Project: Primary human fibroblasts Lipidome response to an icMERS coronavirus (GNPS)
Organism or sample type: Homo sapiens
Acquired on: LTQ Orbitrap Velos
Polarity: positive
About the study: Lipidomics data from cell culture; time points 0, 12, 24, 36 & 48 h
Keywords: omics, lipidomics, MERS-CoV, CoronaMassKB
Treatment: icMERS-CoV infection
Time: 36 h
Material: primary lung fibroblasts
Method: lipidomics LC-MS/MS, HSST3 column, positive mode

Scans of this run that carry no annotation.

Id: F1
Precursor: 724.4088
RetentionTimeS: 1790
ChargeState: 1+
mz_values: [405.404, 454.163, 599.677, 600.702, 602.629, 625.684, 626.652, 630.684, 632.548, 637.476, 639.540, 663.731, 664.665, 665.535, 666.584, 680.353, 681.267, 692.534, 705.571, 706.593, 707.655, 715.459]
intensity_values: [8, 9, 10, 9, 9, 27, 15, 8, 10, 25, 11, 14, 30, 17, 18, 12, 9, 11, 24, 100, 64, 18]

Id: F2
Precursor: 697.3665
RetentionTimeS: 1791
mz_values: [599.533, 637.395, 638.426, 654.575, 679.535, 680.575]
intensity_values: [8, 100, 13, 4, 10, 5]

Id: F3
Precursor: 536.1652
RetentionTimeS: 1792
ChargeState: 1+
mz_values: [149.044, 167.055, 221.084, 223.063, 239.094, 281.050, 299.061, 326.965, 341.017, 344.975, 359.027, 415.035]
intensity_values: [51, 14, 11, 10, 7, 59, 100, 5, 9, 21, 15, 45]

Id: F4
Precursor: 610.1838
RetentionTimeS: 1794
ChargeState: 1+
mz_values: [149.044, 167.055, 221.083, 239.094, 281.050, 285.009, 299.061, 344.975, 355.069, 400.983, 415.035, 418.994]
intensity_values: [17, 5, 26, 16, 13, 28, 22, 5, 100, 11, 10, 7]

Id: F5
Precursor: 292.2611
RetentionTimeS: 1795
mz_values: [95.086, 109.101, 110.105, 123.116, 124.120, 137.132, 165.151, 204.781, 244.861, 274.179, 292.260]
intensity_values: [1, 1, 1, 2, 1, 1, 1, 1, 1, 1, 100]

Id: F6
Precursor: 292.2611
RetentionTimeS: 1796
mz_values: [97.121, 123.113, 131.104, 136.131, 139.144, 169.101, 179.201, 180.216, 190.245, 192.197, 197.154, 208.263, 232.153, 236.268, 239.249, 243.200, 243.845, 246.292, 248.050, 250.305, 257.290, 275.188]
intensity_values: [11, 8, 14, 7, 7, 25, 11, 10, 8, 9, 7, 18, 11, 29, 7, 13, 7, 9, 18, 24, 34, 100]

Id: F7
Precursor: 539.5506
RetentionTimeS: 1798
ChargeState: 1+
mz_values: [270.308, 479.488, 506.178, 521.451, 522.320, 523.192]
intensity_values: [100, 5, 12, 19, 52, 5]

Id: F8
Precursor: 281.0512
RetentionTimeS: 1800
mz_values: [109.143, 111.108, 123.097, 137.148, 151.200, 169.200, 193.169, 205.186, 206.117, 207.172, 220.179, 221.171, 223.261, 225.247, 239.245, 245.228, 253.260, 263.220, 264.250]
intensity_values: [12, 6, 15, 5, 9, 7, 7, 6, 10, 26, 4, 11, 10, 14, 6, 14, 4, 100, 7]

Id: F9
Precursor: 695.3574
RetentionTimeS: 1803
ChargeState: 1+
mz_values: [184.128, 311.312, 563.537, 571.617, 575.707, 593.615, 594.622, 607.655, 608.601, 611.922, 621.633, 631.888, 635.749, 637.447, 639.452, 649.602, 660.059, 660.703, 663.614, 676.720, 677.629, 678.588]
intensity_values: [8, 33, 8, 11, 8, 19, 8, 7, 10, 6, 7, 7, 19, 45, 25, 8, 6, 6, 7, 27, 100, 42]

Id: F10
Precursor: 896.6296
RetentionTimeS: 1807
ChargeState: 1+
mz_values: [199.154, 227.195, 227.938, 459.508, 487.478, 879.138, 879.769]
intensity_values: [67, 100, 4, 5, 5, 14, 37]

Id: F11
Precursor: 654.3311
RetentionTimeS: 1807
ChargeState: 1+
mz_values: [123.041, 369.184, 451.008, 538.617, 543.188, 599.256, 638.306]
intensity_values: [4, 6, 4, 4, 14, 10, 100]

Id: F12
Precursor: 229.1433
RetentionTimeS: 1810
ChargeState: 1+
mz_values: [176.108, 193.141, 194.119, 211.120, 212.155]
intensity_values: [38, 6, 68, 20, 100]

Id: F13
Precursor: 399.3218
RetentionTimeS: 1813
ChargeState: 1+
mz_values: [111.114, 129.053, 149.127, 199.062, 255.227, 273.264, 287.216, 299.198, 315.303, 339.393, 343.283, 353.386, 371.327, 381.308, 382.348]
intensity_values: [4, 6, 5, 10, 60, 14, 7, 100, 4, 5, 36, 7, 10, 60, 45]

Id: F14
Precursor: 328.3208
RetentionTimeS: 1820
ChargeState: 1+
mz_values: [95.085, 97.101, 109.101, 111.116, 156.174, 170.153, 184.169, 198.185, 212.200, 212.236, 226.216, 240.231, 254.247, 267.267, 282.315, 298.310, 300.325, 310.310, 311.293, 328.324]
intensity_values: [7, 13, 6, 7, 18, 4, 6, 5, 6, 18, 6, 5, 4, 6, 38, 6, 9, 100, 33, 53]

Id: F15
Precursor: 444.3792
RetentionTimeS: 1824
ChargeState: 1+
mz_values: [165.158, 223.239, 224.161, 229.200, 230.105, 257.298, 268.249, 285.314, 286.264, 301.178, 311.373, 339.276, 359.219, 371.227, 384.433, 387.449, 388.304, 409.311, 410.207, 426.515, 427.454, 435.928]
intensity_values: [7, 24, 18, 8, 11, 15, 9, 18, 27, 8, 47, 6, 6, 6, 11, 18, 46, 30, 8, 100, 59, 7]

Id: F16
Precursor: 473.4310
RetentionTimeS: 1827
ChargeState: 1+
mz_values: [226.111, 237.008, 249.249, 267.282, 341.289, 347.301, 385.416, 389.168, 397.365, 399.310, 413.353, 414.683, 415.486, 417.295, 418.403, 428.413, 429.446, 431.478, 437.482, 454.809, 455.493, 456.364]
intensity_values: [6, 6, 6, 8, 6, 11, 7, 5, 5, 7, 9, 6, 11, 73, 5, 6, 6, 10, 6, 6, 100, 54]

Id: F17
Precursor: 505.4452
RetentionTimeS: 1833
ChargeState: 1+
mz_values: [281.214, 351.390, 393.393, 487.510]
intensity_values: [23, 5, 100, 7]

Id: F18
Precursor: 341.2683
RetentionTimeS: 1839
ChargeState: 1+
mz_values: [99.070, 117.031, 229.097, 267.288, 281.312, 283.337, 285.305, 305.242, 312.296, 323.382, 325.117]
intensity_values: [8, 51, 100, 64, 12, 4, 16, 10, 5, 90, 5]

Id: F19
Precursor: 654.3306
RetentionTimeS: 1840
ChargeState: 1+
mz_values: [596.411, 598.480, 636.453, 637.439]
intensity_values: [20, 7, 23, 100]

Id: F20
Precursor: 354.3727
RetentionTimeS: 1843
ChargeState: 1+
mz_values: [294.350, 309.315, 319.305, 336.345, 337.322]
intensity_values: [9, 10, 14, 100, 23]

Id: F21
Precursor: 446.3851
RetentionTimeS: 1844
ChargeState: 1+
mz_values: [226.142, 297.292, 329.379, 342.046, 390.284, 410.458, 418.355, 427.467, 428.384, 429.295, 430.094]
intensity_values: [11, 5, 9, 7, 5, 5, 4, 7, 37, 45, 100]

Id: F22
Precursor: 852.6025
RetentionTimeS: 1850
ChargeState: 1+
mz_values: [199.126, 227.177, 487.451, 765.669, 834.699, 835.680]
intensity_values: [50, 100, 6, 6, 7, 40]

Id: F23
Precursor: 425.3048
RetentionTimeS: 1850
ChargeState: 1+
mz_values: [140.143, 141.146, 169.133, 361.356, 369.241, 377.352, 378.355]
intensity_values: [27, 14, 5, 6, 5, 100, 45]

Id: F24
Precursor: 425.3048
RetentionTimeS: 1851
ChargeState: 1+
mz_values: [195.170, 303.285, 313.306, 365.388, 369.277, 377.434, 378.431, 407.402]
intensity_values: [11, 6, 5, 4, 100, 18, 13, 21]

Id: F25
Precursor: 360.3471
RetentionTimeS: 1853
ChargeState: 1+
mz_values: [116.052, 191.106, 192.109, 229.972, 231.970, 342.278]
intensity_values: [100, 15, 7, 4, 11, 8]

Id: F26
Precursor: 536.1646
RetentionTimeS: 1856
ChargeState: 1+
mz_values: [149.044, 167.055, 221.084, 223.063, 239.094, 281.050, 299.061, 326.965, 341.017, 344.975, 359.028, 415.035]
intensity_values: [49, 14, 10, 10, 6, 60, 100, 5, 9, 19, 16, 45]

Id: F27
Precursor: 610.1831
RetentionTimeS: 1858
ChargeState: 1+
mz_values: [149.044, 167.055, 221.083, 239.094, 281.050, 285.009, 299.061, 306.181, 307.188, 344.975, 355.069, 400.984, 415.035, 418.994, 508.351, 526.361, 592.409]
intensity_values: [16, 5, 24, 16, 13, 25, 21, 12, 16, 4, 100, 10, 10, 7, 4, 14, 7]

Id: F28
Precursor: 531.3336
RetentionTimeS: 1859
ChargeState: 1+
mz_values: [309.160, 401.187, 418.291, 419.197, 441.253, 443.233, 475.259]
intensity_values: [18, 4, 5, 8, 10, 5, 100]

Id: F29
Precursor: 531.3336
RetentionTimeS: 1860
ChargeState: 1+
mz_values: [441.274, 475.286, 513.493]
intensity_values: [6, 100, 13]

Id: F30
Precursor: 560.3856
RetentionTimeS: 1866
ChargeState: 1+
mz_values: [336.299, 421.508, 461.189, 473.475, 474.419, 475.333, 486.448, 492.187, 500.363, 501.513, 502.472, 504.396, 514.540, 515.490, 524.444, 525.591, 528.496, 532.794, 541.520, 542.521, 543.465, 552.472]
intensity_values: [7, 21, 7, 28, 8, 7, 8, 7, 17, 13, 14, 17, 5, 7, 13, 11, 7, 5, 35, 80, 100, 6]

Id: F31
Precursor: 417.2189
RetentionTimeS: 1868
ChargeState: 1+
mz_values: [305.094, 319.165, 361.196, 363.202, 375.195, 399.379]
intensity_values: [5, 7, 100, 12, 9, 10]

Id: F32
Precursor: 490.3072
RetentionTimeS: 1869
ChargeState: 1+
mz_values: [378.306, 416.351, 431.300, 432.388, 434.306, 454.711, 455.416, 471.652, 472.385, 473.350]
intensity_values: [5, 4, 4, 7, 10, 5, 8, 7, 100, 40]

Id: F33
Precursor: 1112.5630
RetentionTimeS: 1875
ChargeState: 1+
mz_values: [309.371, 347.393, 471.338, 600.875, 624.392, 663.794, 725.679, 748.149, 785.764, 808.850, 822.950, 831.046, 909.727, 968.536, 976.623, 996.040, 1012.513, 1052.992, 1063.380, 1094.871, 1096.188, 1103.575]
intensity_values: [100, 30, 47, 28, 30, 35, 36, 52, 37, 37, 35, 68, 28, 32, 39, 29, 67, 39, 68, 65, 97, 44]

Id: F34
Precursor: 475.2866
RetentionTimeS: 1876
mz_values: [362.158, 363.161, 418.221, 419.224, 475.289]
intensity_values: [13, 18, 28, 100, 26]

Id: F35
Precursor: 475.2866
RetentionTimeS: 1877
mz_values: [417.332, 418.274, 419.257, 457.475, 458.367]
intensity_values: [11, 74, 100, 8, 39]

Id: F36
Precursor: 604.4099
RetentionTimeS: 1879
mz_values: [133.086, 227.200, 228.203, 309.278]
intensity_values: [6, 100, 33, 11]

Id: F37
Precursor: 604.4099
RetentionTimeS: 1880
mz_values: [132.099, 227.209, 228.205, 309.310, 585.676, 586.615, 587.532, 595.685]
intensity_values: [14, 100, 37, 28, 4, 15, 18, 10]

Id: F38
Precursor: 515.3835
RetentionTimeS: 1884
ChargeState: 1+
mz_values: [311.271, 329.320, 349.375, 397.405, 403.347, 409.674, 427.289, 430.394, 443.406, 455.403, 457.378, 459.309, 469.663, 471.501, 473.430, 479.517, 480.419, 483.434, 496.472, 497.524, 498.515, 506.457]
intensity_values: [7, 10, 7, 11, 13, 6, 11, 9, 8, 18, 16, 61, 7, 11, 14, 10, 6, 17, 6, 100, 28, 6]

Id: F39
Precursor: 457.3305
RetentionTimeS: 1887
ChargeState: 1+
mz_values: [195.075, 331.157, 401.302, 439.362]
intensity_values: [12, 100, 4, 7]

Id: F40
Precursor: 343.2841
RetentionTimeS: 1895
mz_values: [101.023, 109.101, 123.116, 135.080, 149.059, 181.083, 183.060, 211.093, 217.158, 255.119, 259.205, 269.303, 282.315, 283.318, 287.199, 299.313, 300.325, 301.328, 325.252, 325.328]
intensity_values: [4, 6, 5, 4, 12, 5, 4, 4, 6, 7, 5, 6, 7, 49, 5, 9, 5, 30, 7, 100]

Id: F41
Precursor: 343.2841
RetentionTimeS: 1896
mz_values: [101.055, 113.090, 118.936, 203.122, 217.159, 231.068, 240.242, 243.153, 245.282, 259.246, 269.153, 273.260, 283.271, 287.235, 297.296, 299.339, 311.284, 315.238, 324.399, 325.301, 326.212]
intensity_values: [10, 5, 34, 5, 6, 100, 5, 8, 4, 11, 6, 4, 9, 11, 6, 4, 4, 4, 9, 90, 8]

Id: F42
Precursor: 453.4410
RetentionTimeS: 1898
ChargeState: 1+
mz_values: [191.099, 233.109, 323.305, 331.356, 351.308, 365.383, 369.307, 379.351, 393.246, 395.357, 397.347, 411.223, 417.497, 421.421, 435.387, 436.367]
intensity_values: [13, 51, 4, 8, 5, 4, 6, 4, 16, 11, 13, 4, 5, 8, 100, 32]

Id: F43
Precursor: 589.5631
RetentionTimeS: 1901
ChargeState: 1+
mz_values: [306.316, 458.512, 463.417, 477.381, 489.115, 501.297, 502.569, 504.754, 513.468, 529.400, 531.378, 532.496, 533.387, 544.725, 545.519, 553.399, 554.303, 557.512, 559.459, 571.487, 572.405, 573.369]
intensity_values: [97, 17, 6, 12, 8, 7, 38, 7, 7, 16, 28, 8, 9, 8, 7, 7, 6, 6, 7, 100, 13, 13]

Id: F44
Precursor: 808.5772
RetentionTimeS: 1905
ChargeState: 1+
mz_values: [184.073, 199.168, 227.200]
intensity_values: [12, 98, 100]

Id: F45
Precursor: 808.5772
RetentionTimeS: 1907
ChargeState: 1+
mz_values: [199.084, 227.135, 459.338, 487.297, 749.517, 790.606, 791.600]
intensity_values: [70, 100, 4, 4, 9, 7, 57]

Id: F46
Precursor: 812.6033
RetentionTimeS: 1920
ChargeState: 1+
mz_values: [120.966, 171.137, 184.073, 199.168, 207.997, 227.200, 255.231, 605.547]
intensity_values: [11, 5, 7, 98, 30, 100, 6, 5]

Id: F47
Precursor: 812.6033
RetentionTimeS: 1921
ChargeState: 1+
mz_values: [199.124, 207.898, 227.131, 255.244, 331.276, 359.182, 605.629, 627.612, 714.709, 725.578, 794.756, 795.719]
intensity_values: [60, 29, 100, 12, 6, 4, 32, 70, 16, 34, 5, 14]

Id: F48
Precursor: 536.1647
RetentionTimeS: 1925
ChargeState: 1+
mz_values: [149.044, 167.055, 221.084, 223.063, 239.094, 281.050, 299.061, 326.965, 341.017, 344.975, 359.028, 415.035]
intensity_values: [49, 13, 10, 10, 6, 59, 100, 5, 9, 19, 15, 41]

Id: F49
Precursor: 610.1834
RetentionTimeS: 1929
mz_values: [149.044, 167.055, 221.084, 239.094, 266.998, 281.050, 285.009, 299.061, 311.293, 344.975, 355.069, 400.983, 415.035, 418.994]
intensity_values: [22, 7, 29, 18, 5, 15, 38, 26, 26, 7, 100, 14, 10, 9]

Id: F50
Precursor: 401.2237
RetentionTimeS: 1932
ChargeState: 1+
mz_values: [120.057, 289.097, 311.293, 312.297, 345.160, 401.223]
intensity_values: [1, 1, 5, 1, 24, 100]

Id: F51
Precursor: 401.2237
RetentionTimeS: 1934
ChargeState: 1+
mz_values: [345.190, 346.233, 382.463, 383.354]
intensity_values: [100, 7, 9, 42]

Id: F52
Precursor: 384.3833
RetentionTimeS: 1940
mz_values: [109.074, 127.111, 128.131, 209.237, 300.290, 324.283, 328.312, 356.415, 366.391, 367.333]
intensity_values: [9, 5, 5, 6, 13, 7, 5, 11, 100, 19]

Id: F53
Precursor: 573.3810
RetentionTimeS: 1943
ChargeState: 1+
mz_values: [202.143, 203.207, 441.298, 442.421, 453.408, 461.364, 462.409, 485.306, 498.770, 510.656, 512.371, 513.418, 515.485, 517.424, 527.532, 528.683, 537.525, 541.592, 554.527, 555.486, 556.404, 557.292]
intensity_values: [30, 16, 10, 8, 9, 29, 8, 13, 25, 9, 11, 19, 34, 19, 18, 9, 17, 12, 35, 100, 39, 9]

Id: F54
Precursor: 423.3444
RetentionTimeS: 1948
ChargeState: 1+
mz_values: [319.333, 349.316, 363.408, 366.450, 367.409, 377.413, 387.423, 393.486, 394.463, 405.455, 406.350]
intensity_values: [6, 5, 8, 6, 9, 8, 8, 5, 14, 100, 6]

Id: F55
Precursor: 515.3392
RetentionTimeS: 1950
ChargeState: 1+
mz_values: [347.140, 385.191, 403.202, 441.254, 459.264]
intensity_values: [5, 4, 20, 32, 100]

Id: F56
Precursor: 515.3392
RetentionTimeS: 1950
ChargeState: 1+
mz_values: [441.306, 459.318, 497.331]
intensity_values: [21, 100, 12]

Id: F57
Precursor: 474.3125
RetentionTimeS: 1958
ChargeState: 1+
mz_values: [325.361, 362.246, 417.316, 418.296, 457.337]
intensity_values: [38, 7, 6, 91, 100]

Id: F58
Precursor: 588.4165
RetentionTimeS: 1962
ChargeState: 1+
mz_values: [132.043, 279.062, 331.381, 356.361, 380.331, 418.345, 427.417, 457.276, 458.775, 475.399, 476.443, 490.478, 503.223, 515.398, 528.438, 530.542, 531.300, 543.756, 553.324, 560.549, 570.409, 571.446]
intensity_values: [45, 6, 6, 9, 6, 6, 8, 6, 11, 7, 21, 7, 10, 6, 20, 15, 8, 10, 21, 6, 100, 46]

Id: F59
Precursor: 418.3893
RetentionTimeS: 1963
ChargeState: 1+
mz_values: [95.132, 97.092, 98.999, 109.085, 111.135, 113.026, 131.046, 169.135, 191.215, 358.287, 362.223, 383.354, 400.452, 401.368]
intensity_values: [5, 4, 4, 5, 5, 23, 100, 4, 4, 5, 51, 8, 26, 20]

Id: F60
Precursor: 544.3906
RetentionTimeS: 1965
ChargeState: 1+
mz_values: [383.408, 398.451, 413.026, 424.376, 427.387, 431.415, 457.289, 458.231, 459.246, 481.453, 484.398, 485.407, 486.442, 487.575, 488.435, 508.452, 509.452, 511.971, 512.657, 525.577, 526.501, 527.422]
intensity_values: [11, 9, 11, 10, 10, 9, 59, 8, 10, 11, 18, 18, 20, 17, 45, 13, 34, 9, 9, 34, 100, 47]

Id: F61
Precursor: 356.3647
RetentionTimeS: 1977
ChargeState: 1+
mz_values: [97.101, 100.075, 282.314, 285.009, 286.009, 295.299, 296.330, 310.346, 324.325, 338.341]
intensity_values: [4, 5, 12, 6, 16, 79, 10, 10, 4, 100]

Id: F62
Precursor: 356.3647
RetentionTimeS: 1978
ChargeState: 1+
mz_values: [295.303, 310.366, 338.351, 339.272]
intensity_values: [23, 11, 100, 11]

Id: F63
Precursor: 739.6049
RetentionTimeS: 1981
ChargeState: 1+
mz_values: [399.418, 453.439, 455.309, 591.398, 635.530, 641.534, 665.512, 679.545, 680.609, 681.476, 703.681, 704.463, 705.484, 721.688, 722.649]
intensity_values: [5, 7, 26, 5, 6, 11, 10, 11, 11, 7, 100, 9, 4, 36, 13]
